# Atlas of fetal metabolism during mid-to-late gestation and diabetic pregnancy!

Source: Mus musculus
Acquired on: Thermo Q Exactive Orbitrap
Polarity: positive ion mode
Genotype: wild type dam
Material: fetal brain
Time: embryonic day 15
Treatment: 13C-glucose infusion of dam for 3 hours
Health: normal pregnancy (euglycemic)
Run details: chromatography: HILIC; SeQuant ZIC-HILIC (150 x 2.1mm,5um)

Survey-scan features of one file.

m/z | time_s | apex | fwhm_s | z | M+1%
177.1016 | 759 | 3.4e4 | 43 | - | -
160.0749 | 759 | 3.1e4 | 33 | - | -
382.1986 | 759 | 3.1e4 | 40 | - | -
247.1771 | 759 | 2.7e4 | 23 | - | -
342.2007 | 759 | 2.3e4 | 26 | - | -
284.1954 | 759 | 1.2e4 | 191 | - | -
422.0343 | 759 | 1.1e4 | 23 | - | -
264.1580 | 759 | 1.0e4 | 250 | - | -
206.1017 | 759 | 8.4e3 | 311 | - | -
366.0389 | 762 | 1.2e5 | 40 | 1 | 15
212.0628 | 762 | 1.1e5 | 26 | - | -
123.5940 | 762 | 3.2e4 | 27 | - | -
407.0529 | 762 | 2.9e4 | 23 | - | -
236.0720 | 762 | 2.7e4 | 367 | - | -
209.0683 | 762 | 1.2e4 | 17 | - | -
423.0298 | 765 | 1.9e4 | 27 | - | -
382.0129 | 765 | 1.8e4 | 33 | - | -
429.0347 | 765 | 1.2e4 | 13 | - | -
464.0158 | 765 | 1.1e4 | 13 | - | -
191.0759 | 768 | 8.9e4 | 23 | - | -
175.0550 | 768 | 6.8e4 | 33 | - | -
388.0206 | 768 | 3.3e4 | 24 | - | -
231.0684 | 768 | 2.3e4 | 20 | - | -
464.0021 | 768 | 1.3e4 | 13 | - | -
150.0755 | 768 | 1.2e4 | 504 | - | -
249.0660 | 768 | 1.1e4 | 20 | - | -
289.0520 | 768 | 1.0e4 | 13 | - | -
271.2254 | 768 | 7.1e3 | 40 | - | -
175.1341 | 772 | 3.2e4 | 20 | - | -
209.0740 | 772 | 2.6e4 | 27 | - | -
266.0774 | 772 | 1.3e4 | 20 | - | -
167.0808 | 772 | 7.8e3 | 13 | - | -
175.1789 | 775 | 1.2e5 | 16 | 1 | 10
175.1057 | 775 | 4.1e4 | 27 | - | -
175.0989 | 775 | 2.4e4 | 37 | - | -
165.0668 | 775 | 2.1e4 | 411 | - | -
74.0234 | 775 | 9.5e3 | 46 | - | -
447.3442 | 775 | 9.2e3 | 33 | - | -
134.0443 | 775 | 7.0e3 | 152 | - | -
386.2048 | 778 | 2.1e5 | 27 | 1 | 15
158.0918 | 778 | 1.5e5 | 27 | 1 | 6
123.0400 | 778 | 1.0e5 | 507 | 1 | 11
178.1282 | 778 | 4.1e4 | 27 | 1 | 22
349.2289 | 778 | 3.9e4 | 13 | - | -
70.0650 | 778 | 3.5e4 | 27 | - | -
295.0763 | 778 | 3.0e4 | 24 | - | -
213.0739 | 778 | 2.4e4 | 24 | - | -
253.0951 | 778 | 1.8e4 | 34 | - | -
179.0898 | 778 | 1.5e4 | 24 | - | -
87.0786 | 778 | 1.3e4 | 14 | - | -
570.9959 | 778 | 9.7e3 | 54 | - | -
73.0632 | 778 | 9.4e3 | 14 | - | -
112.0504 | 778 | 8.8e3 | 195 | - | -
182.1168 | 778 | 7.8e3 | 27 | - | -
392.2854 | 778 | 7.8e3 | 111 | - | -
317.0455 | 778 | 7.2e3 | 20 | - | -
198.0065 | 778 | 6.5e3 | 164 | - | -
175.0574 | 782 | 1.7e5 | 31 | 1 | 9
175.1121 | 782 | 1.6e5 | 33 | - | -
175.1262 | 782 | 1.4e5 | 30 | - | -
175.1812 | 782 | 1.3e5 | 30 | 1 | 9
175.1285 | 782 | 5.8e4 | 27 | - | -
238.1138 | 782 | 5.0e4 | 24 | - | -
219.1077 | 782 | 4.3e4 | 27 | - | -
175.1033 | 782 | 3.7e4 | 33 | - | -
237.0800 | 782 | 3.1e4 | 24 | - | -
371.2106 | 782 | 2.7e4 | 13 | - | -
254.0912 | 782 | 2.6e4 | 24 | - | -
130.0971 | 782 | 2.1e4 | 30 | - | -
259.0741 | 782 | 2.1e4 | 24 | - | -
317.0581 | 782 | 1.7e4 | 24 | - | -
408.1865 | 782 | 1.6e4 | 13 | - | -
235.0557 | 782 | 1.2e4 | 24 | - | -
354.0340 | 782 | 1.2e4 | 139 | - | -
391.0508 | 782 | 1.2e4 | 24 | - | -
157.1079 | 782 | 1.1e4 | 24 | - | -
235.0971 | 782 | 1.0e4 | 13 | - | -
215.0152 | 782 | 8.3e3 | 166 | - | -
100.0393 | 782 | 6.7e3 | 164 | - | -
246.2418 | 782 | 6.4e3 | 24 | - | -
175.0950 | 785 | 1.5e5 | 27 | - | -
219.0818 | 785 | 1.1e5 | 24 | 1 | 7
175.0855 | 785 | 4.6e4 | 24 | - | -
238.1788 | 785 | 1.5e4 | 477 | - | -
113.0708 | 785 | 9.3e3 | 187 | - | -
195.0643 | 785 | 9.2e3 | 329 | - | -
118.1000 | 785 | 9.2e3 | 275 | - | -
165.0699 | 785 | 8.5e3 | 291 | - | -
313.0735 | 785 | 8.4e3 | 17 | - | -
240.1113 | 785 | 7.7e3 | 20 | - | -
176.9609 | 785 | 7.5e3 | 129 | - | -
331.0005 | 785 | 7.1e3 | 61 | - | -
342.1682 | 785 | 6.4e3 | 24 | - | -
222.1114 | 785 | 5.8e3 | 27 | - | -
175.1495 | 789 | 4.1e4 | 34 | - | -
175.1307 | 789 | 2.8e4 | 30 | - | -
277.0718 | 789 | 9.5e3 | 24 | - | -
313.9818 | 789 | 7.2e3 | 202 | - | -
92.0707 | 789 | 7.0e3 | 289 | - | -
255.0964 | 792 | 7.6e4 | 34 | 1 | 15
175.1395 | 792 | 2.1e4 | 20 | - | -
125.0375 | 792 | 1.5e4 | 432 | - | -
621.1913 | 792 | 1.1e4 | 30 | - | -
336.9134 | 792 | 1.0e4 | 20 | - | -
212.1224 | 792 | 1.0e4 | 24 | - | -
193.0009 | 792 | 9.5e3 | 139 | - | -
322.9085 | 792 | 8.7e3 | 118 | - | -
137.0704 | 795 | 2.0e5 | 30 | 1 | 8
200.1274 | 795 | 9.0e3 | 329 | - | -
180.9033 | 795 | 8.1e3 | 188 | - | -
166.0638 | 799 | 2.5e4 | 445 | - | -
220.9242 | 799 | 1.7e4 | 219 | - | -
242.9983 | 799 | 1.1e4 | 198 | - | -
104.0425 | 799 | 7.7e3 | 30 | - | -
186.9111 | 799 | 7.5e3 | 139 | - | -
354.2830 | 799 | 6.9e3 | 94 | - | -
188.9569 | 799 | 6.2e3 | 236 | - | -
82.0140 | 799 | 6.2e3 | 282 | - | -
206.1384 | 799 | 5.6e3 | 27 | - | -
142.9475 | 802 | 6.4e4 | 198 | - | -
432.8849 | 802 | 1.0e4 | 246 | - | -
239.9312 | 802 | 9.9e3 | 198 | - | -
158.9213 | 802 | 8.9e3 | 164 | - | -
222.9200 | 802 | 8.9e3 | 233 | - | -
332.0521 | 802 | 7.8e3 | 142 | - | -
244.9319 | 802 | 5.9e3 | 83 | - | -
146.1646 | 805 | 6.0e4 | 474 | - | -
203.0058 | 805 | 2.7e4 | 195 | - | -
252.1620 | 805 | 2.5e4 | 27 | 2 | 32
134.0805 | 805 | 9.1e3 | 340 | - | -
330.2004 | 805 | 6.1e3 | 289 | - | -
306.1795 | 805 | 5.6e3 | 20 | - | -
232.1168 | 805 | 5.5e3 | 292 | - | -
311.9433 | 805 | 5.0e3 | 27 | - | -
451.1172 | 809 | 1.2e5 | 20 | 1 | 20
473.0994 | 809 | 4.7e4 | 20 | 1 | 25
189.0657 | 809 | 2.5e4 | 17 | - | -
275.0896 | 809 | 1.9e4 | 273 | - | -
495.0814 | 809 | 1.1e4 | 13 | - | -
709.7878 | 809 | 8.7e3 | 34 | - | -
178.9854 | 809 | 8.3e3 | 149 | - | -
142.0513 | 809 | 6.2e3 | 265 | - | -
192.1667 | 809 | 5.2e3 | 20 | - | -
164.0662 | 812 | 1.6e5 | 442 | - | -
189.1615 | 812 | 4.9e4 | 24 | - | -
189.1427 | 812 | 4.1e4 | 20 | - | -
189.1238 | 812 | 4.0e4 | 20 | - | -
400.2213 | 812 | 2.7e4 | 27 | - | -
189.1412 | 812 | 2.6e4 | 34 | - | -
274.0556 | 812 | 1.9e4 | 281 | - | -
201.9721 | 812 | 1.4e4 | 201 | - | -
189.1453 | 812 | 1.4e4 | 27 | - | -
189.1217 | 812 | 1.3e4 | 27 | - | -
172.1072 | 812 | 1.1e4 | 20 | - | -
189.1701 | 812 | 1.1e4 | 14 | - | -
189.1477 | 812 | 1.0e4 | 63 | - | -
400.8852 | 812 | 9.0e3 | 68 | - | -
180.0858 | 812 | 8.1e3 | 267 | - | -
179.0098 | 812 | 7.0e3 | 288 | - | -
251.0953 | 812 | 6.9e3 | 14 | - | -
161.9981 | 812 | 6.2e3 | 35 | - | -
260.0094 | 812 | 5.9e3 | 108 | - | -
140.9585 | 812 | 5.3e3 | 69 | - | -
188.9409 | 812 | 5.2e3 | 37 | - | -
190.1310 | 816 | 7.2e4 | 27 | - | -
211.1159 | 816 | 5.1e4 | 27 | - | -
144.1126 | 816 | 5.0e4 | 24 | - | -
137.9833 | 816 | 4.0e4 | 312 | - | -
122.0060 | 816 | 3.8e4 | 315 | - | -
163.0322 | 816 | 2.1e4 | 295 | - | -
217.9490 | 816 | 1.6e4 | 243 | - | -
223.9533 | 816 | 1.5e4 | 205 | - | -
233.0976 | 816 | 1.5e4 | 24 | - | -
233.1232 | 816 | 1.0e4 | 20 | - | -
252.1291 | 816 | 9.3e3 | 24 | - | -
391.9584 | 816 | 8.4e3 | 125 | - | -
187.0956 | 816 | 7.8e3 | 326 | - | -
226.1788 | 816 | 7.1e3 | 250 | - | -
167.1060 | 816 | 6.7e3 | 343 | - | -
190.9566 | 816 | 6.3e3 | 229 | - | -
135.0800 | 816 | 5.4e3 | 81 | - | -
81.0450 | 816 | 5.3e3 | 122 | - | -
136.9457 | 816 | 5.2e3 | 216 | - | -
185.9896 | 816 | 5.0e3 | 20 | - | -
212.0097 | 819 | 3.2e4 | 13 | - | -
189.2024 | 819 | 3.1e4 | 20 | - | -
218.9833 | 819 | 1.6e4 | 198 | - | -
143.0479 | 819 | 8.0e3 | 278 | - | -
213.1225 | 819 | 5.9e3 | 134 | - | -
220.1318 | 819 | 5.4e3 | 167 | - | -
447.3443 | 819 | 4.6e3 | 112 | - | -
110.0712 | 823 | 8.0e3 | 223 | - | -
242.9059 | 823 | 5.4e3 | 104 | - | -
138.0544 | 823 | 5.1e3 | 140 | - | -
212.1308 | 826 | 4.5e4 | 17 | - | -
189.1073 | 826 | 2.6e4 | 21 | - | -
189.1652 | 826 | 2.0e4 | 24 | - | -
249.1950 | 826 | 5.8e3 | 84 | - | -
473.9738 | 829 | 7.1e3 | 21 | - | -
495.8458 | 829 | 6.5e3 | 21 | - | -
